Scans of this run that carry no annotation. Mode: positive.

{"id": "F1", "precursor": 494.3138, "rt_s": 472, "ions": [[89.0594,23],[98.9807,22],[149.1363,23],[171.1339,49],[199.1663,27],[213.0619,21],[221.1368,28],[227.1979,54],[255.2351,19],[260.0594,21],[267.1751,29],[297.2855,31],[448.0584,23],[457.3629,29],[491.8405,21],[492.3277,23],[492.3880,22],[494.3180,100]]}

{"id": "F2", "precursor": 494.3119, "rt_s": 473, "ions": [[87.0434,5],[89.0612,12],[98.9815,5],[133.0873,10],[171.1351,7],[177.1158,15],[200.1803,5],[215.1296,6],[221.1380,9],[255.2339,6],[297.2765,18],[311.2956,100],[312.2990,7],[322.2393,5],[435.3541,7],[441.8013,5],[491.2886,6],[494.3130,24]]}

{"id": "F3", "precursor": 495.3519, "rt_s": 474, "ions": [[80.0551,4],[87.0426,3],[89.0580,27],[102.0689,3],[109.0979,3],[131.0692,8],[133.0845,23],[155.0935,4],[171.1400,5],[175.0951,3],[177.1098,12],[221.1372,10],[267.2677,6],[311.2937,100],[312.2999,22],[313.3014,6],[397.2452,3],[425.2930,4]]}

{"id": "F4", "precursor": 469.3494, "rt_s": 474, "ions": [[123.1136,5],[233.1128,10],[249.8270,6],[257.1750,6],[266.2924,5],[276.1844,9],[279.2288,5],[290.2858,6],[303.1216,6],[311.2915,26],[349.2879,5],[360.2788,5],[434.3746,5],[466.3210,4],[466.4589,8],[466.5488,6],[467.3283,5],[469.3474,100]]}

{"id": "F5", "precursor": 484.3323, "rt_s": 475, "ions": [[85.1011,15],[89.0579,4],[154.1647,5],[162.9072,4],[173.0490,4],[177.1086,5],[210.1174,4],[238.1900,5],[249.2751,5],[263.1413,4],[268.2720,4],[268.3017,4],[311.2928,100],[312.2963,22],[313.2839,4],[321.2377,5],[481.3539,11],[482.3107,4]]}

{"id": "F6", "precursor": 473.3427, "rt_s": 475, "ions": [[81.0662,5],[89.0583,18],[133.0855,32],[175.1366,9],[177.1084,8],[199.1240,5],[221.1327,5],[267.2708,8],[283.2624,14],[285.2546,5],[299.2664,6],[309.1843,6],[311.2521,7],[311.2934,100],[312.2952,30],[363.1783,8],[470.3502,10],[471.3315,6]]}

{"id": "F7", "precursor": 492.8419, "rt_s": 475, "ions": [[80.0539,3],[81.0719,5],[87.0423,3],[89.0579,16],[98.9807,2],[109.0978,3],[123.1160,3],[133.0846,24],[177.1128,7],[267.2616,6],[283.2593,4],[297.2836,5],[298.2864,3],[310.8901,3],[311.2928,100],[312.2990,26],[313.3005,5],[409.2920,3]]}

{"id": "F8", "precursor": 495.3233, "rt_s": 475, "ions": [[87.0434,1],[89.0587,3],[95.0806,1],[107.0678,1],[133.0838,11],[155.0972,1],[175.0988,1],[177.1104,6],[199.1228,3],[221.1364,3],[229.0476,1],[265.1736,1],[267.2687,1],[311.2934,38],[312.2951,7],[313.2972,2],[484.3413,1],[495.3216,100]]}

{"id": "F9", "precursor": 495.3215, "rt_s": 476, "ions": [[80.0529,1],[89.0588,3],[90.0612,2],[98.9823,2],[102.0584,1],[107.0715,1],[133.0838,5],[151.1445,1],[177.1101,2],[179.1793,1],[188.1015,1],[257.1405,1],[311.2943,16],[312.2939,5],[401.2140,1],[486.7994,1],[493.7247,1],[495.3228,100]]}

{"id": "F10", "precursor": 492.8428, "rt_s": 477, "ions": [[89.0594,13],[95.0833,12],[97.0969,9],[98.9865,10],[133.0851,10],[135.1187,9],[151.1138,12],[190.1134,17],[239.1137,10],[267.1732,9],[298.1662,10],[311.2933,100],[312.2950,35],[371.2012,15],[466.2191,10],[483.3665,9],[484.8486,12],[492.8472,10]]}

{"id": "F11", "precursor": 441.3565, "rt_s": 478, "ions": [[85.0997,5],[97.0978,3],[99.0277,4],[100.9859,3],[109.0998,6],[133.0730,3],[144.0775,3],[174.0708,3],[193.1976,4],[227.2117,4],[229.9496,2],[267.2711,3],[311.2943,23],[312.2898,8],[367.0784,6],[423.1924,6],[428.2054,3],[441.3533,100]]}

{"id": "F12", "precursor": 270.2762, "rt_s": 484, "ions": [[95.0856,6],[97.0997,6],[270.2773,100]]}

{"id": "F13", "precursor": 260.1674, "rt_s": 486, "ions": [[146.9509,25],[147.0660,25],[174.1014,16],[175.0370,19],[175.0620,100],[257.7537,14]]}

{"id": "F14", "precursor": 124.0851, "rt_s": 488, "ions": [[83.0567,2],[96.0532,2],[124.0866,100]]}

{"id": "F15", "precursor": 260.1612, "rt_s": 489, "ions": [[147.0649,3],[161.0452,3],[175.0591,14],[176.0687,2],[186.0518,2],[188.0681,11],[199.0626,2],[202.0843,2],[210.1337,4],[215.1186,2],[217.8729,3],[230.1386,3],[260.1639,100]]}

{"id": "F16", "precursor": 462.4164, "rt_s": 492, "ions": [[120.0714,4],[157.1206,5],[166.1345,4],[187.0012,4],[201.1592,4],[229.1088,5],[271.0118,4],[283.2612,5],[299.2796,5],[306.0851,6],[310.3777,6],[311.2953,100],[312.2980,31],[312.7074,4],[313.2975,10],[340.2713,4],[443.3906,4],[444.2360,4]]}

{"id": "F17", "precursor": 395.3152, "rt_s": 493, "ions": [[98.9733,6],[130.1210,8],[135.1180,6],[187.1328,9],[237.0484,7],[259.1692,5],[275.1639,4],[301.1987,5],[332.1207,4],[379.2940,7],[392.6946,4],[393.2073,20],[395.3109,100]]}

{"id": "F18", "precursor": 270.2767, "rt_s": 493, "ions": [[81.0685,3],[85.0998,3],[97.0878,3],[158.7985,2],[163.1016,3],[168.1162,2],[186.0554,2],[231.8981,4],[252.2645,6],[254.9252,2],[270.2776,100]]}

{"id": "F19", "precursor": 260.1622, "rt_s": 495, "ions": [[143.0716,2],[146.0629,5],[147.0590,2],[175.0605,20],[176.0626,2],[188.0648,4],[228.9021,1],[258.1523,2],[260.1630,100]]}

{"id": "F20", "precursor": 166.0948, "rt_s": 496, "ions": [[85.9459,4],[121.0428,4],[124.0857,73],[126.0951,3],[138.0310,5],[148.0887,13],[166.0969,100]]}

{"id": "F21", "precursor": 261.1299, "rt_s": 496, "ions": [[84.0540,13],[120.0816,16],[121.0417,10],[130.0685,10],[147.0656,10],[175.0624,69],[176.0653,10],[188.0648,30],[189.0731,13],[193.0525,13],[200.1433,9],[209.9386,8],[217.1332,15],[258.0608,17],[261.1317,100]]}

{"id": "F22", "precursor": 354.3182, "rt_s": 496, "ions": [[75.0212,7],[93.0335,4],[95.0176,7],[111.0616,5],[117.0692,7],[131.0892,5],[147.0848,8],[153.0967,5],[156.1376,5],[173.0515,5],[313.2905,13],[314.3075,8],[326.6896,5],[331.3024,100],[332.3064,15],[350.3195,4],[352.3593,11],[354.3163,41]]}

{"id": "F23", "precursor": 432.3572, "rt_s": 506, "ions": [[98.9841,100],[99.0813,5],[111.1164,8],[116.9924,5],[151.0777,10],[164.0791,13],[165.0546,5],[167.0714,7],[179.0017,11],[189.0901,7],[190.1010,5],[191.1054,33],[193.0852,9],[195.0056,5],[218.1319,6],[252.1736,5],[414.3640,6],[432.3564,42]]}

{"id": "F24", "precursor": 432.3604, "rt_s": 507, "ions": [[81.0656,8],[98.9829,100],[116.9919,5],[125.0479,8],[137.0582,8],[164.0812,21],[165.1652,7],[175.1082,9],[179.0715,7],[189.0912,8],[191.1046,30],[203.1066,13],[267.1665,11],[412.1899,6],[414.3373,6],[415.3517,8],[430.2426,6],[432.3564,67]]}

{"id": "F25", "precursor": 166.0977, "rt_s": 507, "ions": [[84.0455,21],[109.0993,9],[121.0656,9],[124.0848,54],[125.0780,15],[148.0927,11],[150.1278,6],[151.0114,6],[166.0956,100]]}

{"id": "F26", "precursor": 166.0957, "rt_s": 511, "ions": [[83.0614,16],[109.0663,6],[123.9401,6],[124.0857,80],[124.1477,5],[125.0650,7],[125.0832,13],[126.1599,4],[138.0898,4],[148.0873,10],[166.0963,100]]}

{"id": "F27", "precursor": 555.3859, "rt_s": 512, "ions": [[86.0603,2],[99.0786,2],[133.0889,3],[139.0717,3],[145.0787,2],[175.1344,3],[203.1455,2],[280.2653,3],[282.2430,3],[311.2879,4],[465.3496,3],[467.7956,3],[499.4732,2],[552.6394,3],[553.2673,3],[553.3279,3],[553.5314,5],[555.3896,100]]}

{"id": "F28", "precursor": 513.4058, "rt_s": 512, "ions": [[81.0265,64],[133.0787,69],[157.1010,64],[176.9689,77],[322.1770,41],[324.8014,56],[332.3051,82],[342.7177,62],[435.3684,64],[469.4622,77],[473.8725,59],[478.4675,100],[511.2769,44],[511.3866,82]]}

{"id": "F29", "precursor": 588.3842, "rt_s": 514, "ions": [[81.0291,6],[86.0594,9],[117.0926,5],[131.0694,5],[157.1208,6],[175.1347,8],[199.1679,6],[227.1997,32],[233.1749,11],[265.2585,5],[291.2167,8],[310.3037,5],[558.0093,11],[585.3940,4],[585.9034,5],[586.0406,9],[586.4273,4],[588.3884,100]]}

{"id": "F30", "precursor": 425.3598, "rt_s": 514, "ions": [[107.0846,9],[117.0853,6],[140.1055,7],[145.1007,7],[179.0502,5],[261.2464,8],[297.1322,8],[405.3518,6],[407.3004,7],[422.3727,7],[425.3572,100]]}

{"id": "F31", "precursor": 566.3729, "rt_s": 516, "ions": [[89.0619,4],[117.0577,5],[143.1047,3],[164.0939,4],[179.1770,3],[188.1120,4],[227.1736,4],[227.2041,13],[228.2005,6],[282.2815,8],[310.3100,8],[311.2974,4],[464.3028,3],[553.7226,4],[555.8809,3],[563.3619,7],[563.9003,4],[566.3741,100]]}

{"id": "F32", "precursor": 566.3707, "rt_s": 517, "ions": [[117.0526,4],[117.0911,3],[121.0998,2],[126.0612,3],[171.1424,3],[227.1998,16],[232.0995,3],[279.2335,3],[282.2789,10],[310.3106,8],[311.3145,3],[327.3392,4],[441.3005,4],[526.3134,4],[563.3776,6],[563.8939,7],[564.3987,6],[566.3709,100]]}

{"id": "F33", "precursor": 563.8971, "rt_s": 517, "ions": [[94.0735,16],[113.0582,14],[141.0531,14],[171.1376,14],[227.1972,100],[228.1994,13],[282.2799,14],[283.2559,20],[299.3002,14],[310.3103,43],[311.3133,14],[441.3079,13],[544.5252,16],[547.8485,13],[561.3349,28],[561.3856,21],[562.3445,21],[563.8939,36]]}

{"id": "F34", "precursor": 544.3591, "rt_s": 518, "ions": [[117.0881,16],[165.0873,8],[186.1275,10],[211.2189,10],[227.1974,32],[228.2033,25],[244.1555,8],[268.1320,6],[288.1846,7],[289.1648,7],[367.2810,11],[371.2353,6],[416.3815,11],[429.2842,6],[487.3171,10],[541.5287,13],[541.8762,6],[544.3578,100]]}

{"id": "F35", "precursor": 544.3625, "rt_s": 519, "ions": [[95.0885,12],[110.1013,9],[117.0899,22],[123.1152,9],[188.9132,9],[209.1337,10],[227.1975,9],[228.2035,8],[242.9179,9],[247.8292,10],[331.7296,8],[458.7889,10],[467.3116,11],[505.3239,9],[531.3987,11],[541.3742,11],[542.3928,17],[544.3607,100]]}

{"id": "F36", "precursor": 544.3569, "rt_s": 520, "ions": [[119.0805,4],[135.1012,6],[171.1433,5],[175.1333,8],[183.1730,5],[201.1132,6],[207.0065,4],[211.2019,4],[220.0845,5],[224.2437,5],[228.2049,4],[233.1564,4],[233.1725,4],[273.1917,4],[281.0833,4],[380.7463,6],[542.4199,5],[544.3581,100]]}

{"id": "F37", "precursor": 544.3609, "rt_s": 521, "ions": [[121.1007,5],[177.1376,6],[186.1258,5],[197.1474,6],[215.1395,11],[247.2034,5],[248.1545,8],[248.2228,6],[255.2209,5],[256.2622,6],[267.1726,6],[274.9443,5],[398.0986,5],[409.7706,7],[411.9739,6],[539.1577,5],[541.3909,7],[544.3624,100]]}

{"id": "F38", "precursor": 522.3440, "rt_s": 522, "ions": [[98.9838,6],[123.0903,7],[133.0824,6],[147.0686,6],[175.1282,5],[255.2311,5],[279.1952,6],[311.3090,6],[327.8293,5],[488.3807,5],[506.4375,6],[514.9067,6],[518.8113,7],[519.2417,8],[520.2775,6],[520.3937,5],[520.6591,5],[522.3503,100]]}

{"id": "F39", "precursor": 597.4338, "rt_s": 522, "ions": [[594.6003,1],[597.4349,100]]}

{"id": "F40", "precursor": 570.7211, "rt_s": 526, "ions": [[99.0779,8],[109.0976,6],[115.0733,14],[117.0885,6],[175.1343,13],[200.1489,8],[208.9166,7],[229.8279,8],[281.9500,8],[302.3061,6],[313.1980,9],[427.7781,7],[428.3246,11],[428.3735,6],[512.3304,9],[552.9167,7],[555.7217,10],[570.7171,100]]}

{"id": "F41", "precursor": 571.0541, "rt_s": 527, "ions": [[81.0681,32],[97.0583,36],[117.0912,74],[123.1158,30],[220.2133,30],[222.1415,46],[242.0635,30],[257.9504,30],[273.2206,59],[310.1376,30],[316.2621,49],[317.2140,32],[429.2812,42],[441.1512,32],[457.0639,50],[539.3072,32],[568.3915,39],[571.0501,100]]}

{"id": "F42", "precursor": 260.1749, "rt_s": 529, "ions": [[90.9729,13],[105.1132,16],[115.0439,11],[130.0623,18],[139.9628,13],[146.0529,11],[147.0731,9],[148.0677,15],[148.0978,16],[159.0481,9],[175.0631,100],[176.0680,56],[187.1438,12],[188.0701,11],[208.0602,9]]}

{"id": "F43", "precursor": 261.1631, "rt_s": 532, "ions": [[107.0712,11],[133.0577,7],[146.0588,20],[147.0631,20],[174.0515,7],[175.0597,100],[176.0593,6],[188.0679,42],[194.0044,13],[201.0610,7],[217.0320,7],[261.1645,57]]}

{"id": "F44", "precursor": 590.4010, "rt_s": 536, "ions": [[81.0298,21],[108.0861,21],[110.0700,26],[175.1161,27],[175.1356,25],[186.1217,72],[243.1837,28],[287.1319,28],[291.2709,35],[310.3000,89],[314.2126,29],[381.2567,22],[389.2489,26],[430.2831,33],[587.3693,26],[588.3836,32],[588.4782,20],[590.4019,100]]}

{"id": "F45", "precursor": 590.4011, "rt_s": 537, "ions": [[117.0892,9],[176.1366,8],[255.1539,6],[310.3058,6],[352.2463,8],[360.2546,9],[369.2214,6],[390.2657,7],[417.2150,6],[530.3452,7],[587.3796,13],[587.4138,15],[587.4997,8],[587.5457,12],[587.5856,6],[588.5147,9],[588.5407,11],[590.4012,100]]}

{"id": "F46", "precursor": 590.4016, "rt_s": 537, "ions": [[117.0922,17],[175.1342,8],[186.1220,7],[247.8317,8],[266.8432,7],[295.2280,7],[310.3108,11],[311.2396,7],[311.2927,7],[371.2641,7],[389.2566,9],[554.8822,7],[587.4059,12],[587.5433,22],[587.8736,10],[588.3826,11],[588.5444,7],[590.3950,100]]}

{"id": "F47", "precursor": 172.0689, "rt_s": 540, "ions": [[126.1264,5],[130.0592,100],[131.0852,6],[172.0691,12]]}

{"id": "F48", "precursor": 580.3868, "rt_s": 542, "ions": [[98.9827,7],[99.0765,8],[115.0754,8],[117.0918,12],[160.9687,5],[227.2015,7],[247.8245,5],[282.2782,16],[302.2031,16],[323.3030,7],[324.2881,6],[363.1581,8],[409.2674,8],[505.3270,6],[561.4864,5],[563.5514,6],[577.4017,10],[580.3885,100]]}

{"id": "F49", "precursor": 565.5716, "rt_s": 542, "ions": [[87.0422,10],[108.0871,7],[115.0723,7],[117.0872,9],[175.1339,11],[281.2931,14],[282.2785,82],[283.2836,13],[284.2873,8],[299.3128,14],[300.3081,7],[309.3240,26],[310.3125,100],[311.3123,28],[327.3376,13],[562.3287,8],[563.3796,12],[565.5703,83]]}

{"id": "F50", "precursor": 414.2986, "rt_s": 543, "ions": [[95.0863,12],[133.0994,20],[135.0877,10],[137.0946,13],[145.1001,13],[147.1167,10],[151.0793,11],[161.1333,14],[170.0658,10],[175.1467,17],[203.1427,12],[215.1758,12],[216.1844,12],[229.1569,14],[304.1893,14],[321.2389,16],[339.2683,16],[414.2955,100]]}

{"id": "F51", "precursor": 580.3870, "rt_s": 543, "ions": [[98.9787,5],[175.1282,7],[247.8354,5],[255.2276,7],[280.2604,7],[282.2777,17],[283.2876,16],[291.1932,6],[308.2904,6],[323.3083,5],[324.2894,24],[438.7982,6],[493.3055,5],[559.4082,4],[577.3867,8],[577.9191,11],[578.4088,6],[580.3895,100]]}

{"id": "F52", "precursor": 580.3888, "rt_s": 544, "ions": [[117.0886,15],[122.0634,9],[150.1094,8],[151.0992,7],[156.0617,9],[215.1391,15],[255.2304,16],[273.1924,8],[280.2641,11],[300.3085,7],[310.3091,9],[341.3093,8],[375.3341,7],[435.3639,10],[517.0236,8],[523.2177,7],[577.3814,8],[580.3909,100]]}

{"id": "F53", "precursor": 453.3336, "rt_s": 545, "ions": [[135.1188,7],[166.0955,8],[187.0369,68],[188.0367,7],[205.0401,5],[211.0465,9],[229.9525,6],[230.1702,6],[284.8118,9],[357.2871,5],[393.2033,5],[422.4366,7],[423.3233,4],[438.4390,5],[453.3292,100]]}

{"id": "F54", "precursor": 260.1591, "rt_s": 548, "ions": [[136.1257,34],[146.0574,12],[147.0660,28],[158.0575,19],[160.0369,18],[173.1277,15],[174.0510,12],[175.0631,100],[176.0673,54],[188.0692,53],[189.0739,32],[198.8769,23],[201.1359,16],[202.0866,21],[220.1178,13],[243.0885,16]]}

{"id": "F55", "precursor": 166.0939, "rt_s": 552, "ions": [[82.0631,3],[83.0591,10],[85.0288,3],[93.0506,2],[122.0865,3],[124.0853,78],[125.0699,9],[125.0898,7],[126.0735,2],[138.1264,2],[140.0405,2],[148.0733,2],[149.0264,3],[149.0764,3],[151.0668,2],[166.0952,100]]}

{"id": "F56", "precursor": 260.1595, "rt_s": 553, "ions": [[90.9781,6],[125.0639,2],[133.0503,2],[146.0607,1],[147.0590,2],[148.0479,1],[161.1191,1],[175.0591,18],[176.0628,2],[188.0708,7],[189.0761,1],[212.0979,1],[215.1134,2],[240.8061,2],[242.1022,1],[245.1620,2],[258.1484,5],[260.1626,100]]}

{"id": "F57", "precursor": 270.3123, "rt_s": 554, "ions": [[81.0665,3],[99.1181,3],[141.1674,5],[156.0094,2],[160.9631,3],[174.1030,2],[174.1437,3],[211.0938,2],[212.0417,3],[215.1009,2],[223.0667,3],[229.8659,3],[230.1352,10],[231.1472,3],[242.2475,2],[253.2163,4],[270.3146,100]]}

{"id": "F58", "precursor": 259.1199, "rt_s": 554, "ions": [[90.9800,23],[107.0586,9],[131.0836,11],[134.0962,8],[146.0592,18],[147.0731,11],[162.0475,5],[162.1022,10],[175.0603,100],[176.0670,12],[188.0656,38],[189.0801,18],[191.8349,5],[202.0873,15],[240.1378,7],[259.1199,15]]}

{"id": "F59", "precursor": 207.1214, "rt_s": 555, "ions": [[83.0583,17],[84.0551,8],[104.0620,7],[124.0882,12],[125.0679,9],[148.0874,23],[149.0855,10],[149.1057,9],[150.0698,5],[165.1130,41],[166.0951,45],[190.1255,6],[207.1230,100]]}

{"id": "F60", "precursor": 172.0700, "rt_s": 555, "ions": [[85.0376,8],[130.0044,6],[130.0602,100],[172.0718,32]]}

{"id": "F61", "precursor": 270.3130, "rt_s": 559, "ions": [[85.0909,8],[95.0822,7],[121.0980,6],[156.0114,5],[160.0878,4],[163.0866,6],[166.1304,4],[184.8856,5],[197.0917,4],[211.0425,10],[226.2496,7],[230.1415,5],[270.3126,100]]}

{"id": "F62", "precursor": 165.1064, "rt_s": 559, "ions": [[83.0583,7],[84.0439,15],[107.0587,4],[122.0951,4],[123.0863,3],[124.0855,100],[125.0732,16],[137.0690,3],[147.0919,3],[148.0872,18],[149.0705,11]]}

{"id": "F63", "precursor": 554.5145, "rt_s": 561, "ions": [[81.0680,5],[124.0904,4],[149.1264,5],[247.2344,6],[254.2448,4],[264.2685,16],[272.2639,6],[282.2798,17],[373.0923,4],[518.4944,5],[519.5029,6],[536.4472,7],[536.5056,71],[537.5010,33],[538.5107,9],[551.6171,6],[552.3723,5],[554.5179,100]]}

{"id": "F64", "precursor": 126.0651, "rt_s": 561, "ions": [[82.0655,3],[84.0797,3],[85.0377,5],[85.0780,4],[108.0599,3],[126.0641,100]]}

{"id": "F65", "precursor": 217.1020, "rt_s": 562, "ions": [[134.0687,7],[135.0928,5],[200.0454,5],[202.0961,4],[217.1036,100]]}

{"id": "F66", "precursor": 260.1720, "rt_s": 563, "ions": [[90.9760,45],[146.0580,8],[147.0591,12],[148.0717,12],[149.0504,18],[175.0346,11],[175.0625,100],[176.0658,10],[186.0578,12],[188.0689,46],[189.0745,25],[194.0061,9],[201.0542,13],[202.0926,13],[214.1622,16],[216.0998,15],[258.1458,29],[258.2805,13]]}

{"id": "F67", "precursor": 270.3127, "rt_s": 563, "ions": [[85.1000,7],[153.0025,7],[161.1082,7],[175.0584,7],[187.0974,9],[198.1036,7],[211.0391,6],[229.0472,5],[230.1389,7],[231.1476,6],[254.1438,5],[270.3132,100]]}

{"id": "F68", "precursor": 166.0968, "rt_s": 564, "ions": [[83.0599,4],[84.0429,3],[124.0855,78],[125.0687,7],[148.0844,4],[149.0745,2],[150.0623,2],[166.0952,100]]}

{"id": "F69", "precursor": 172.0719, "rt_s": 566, "ions": [[130.0591,100],[172.0703,44]]}

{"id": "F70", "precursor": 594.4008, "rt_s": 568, "ions": [[89.0595,16],[108.0821,8],[127.9599,14],[166.1010,10],[264.9533,7],[283.2728,10],[310.3157,27],[312.3370,8],[325.3263,8],[327.3406,11],[330.2388,11],[339.2786,8],[393.9010,11],[403.2360,7],[559.9557,8],[592.3257,7],[592.4245,18],[594.4074,100]]}

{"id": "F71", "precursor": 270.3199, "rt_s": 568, "ions": [[105.0674,71],[121.0742,38],[126.1402,76],[164.1076,44],[184.8875,100],[198.1146,60],[211.0457,47],[230.1384,60],[230.2468,53]]}

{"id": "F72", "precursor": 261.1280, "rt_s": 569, "ions": [[90.9765,6],[107.0490,3],[109.1377,5],[133.0777,3],[142.0637,3],[144.0809,3],[146.0591,4],[147.0650,7],[161.0559,4],[162.0512,3],[174.0525,4],[175.0610,44],[176.0741,7],[186.8055,3],[188.0696,7],[189.0854,3],[212.8917,3],[261.1295,100]]}

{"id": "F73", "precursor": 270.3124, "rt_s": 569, "ions": [[99.1170,6],[101.0703,4],[147.1180,5],[160.0871,4],[162.1293,5],[187.0969,4],[203.1331,4],[208.0436,4],[214.1095,6],[230.1409,15],[270.3118,100]]}

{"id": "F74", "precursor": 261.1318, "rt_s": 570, "ions": [[120.0674,5],[126.0261,5],[134.0778,6],[147.0659,10],[158.0196,8],[158.0547,6],[160.0741,12],[170.8948,11],[175.0617,41],[176.0609,6],[176.0896,6],[177.0735,5],[180.8699,5],[188.0682,25],[201.1546,6],[241.2017,6],[259.1556,5],[261.1278,100]]}

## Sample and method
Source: Homo sapiens
Acquired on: maXis impact HD
Extract: 90% ethanol-water
Material: stool (fecal swab)
Method: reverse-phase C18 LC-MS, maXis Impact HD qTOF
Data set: American Gut Phase 1 - Metabolomics
Tags: human, stool, fecal, metabolome
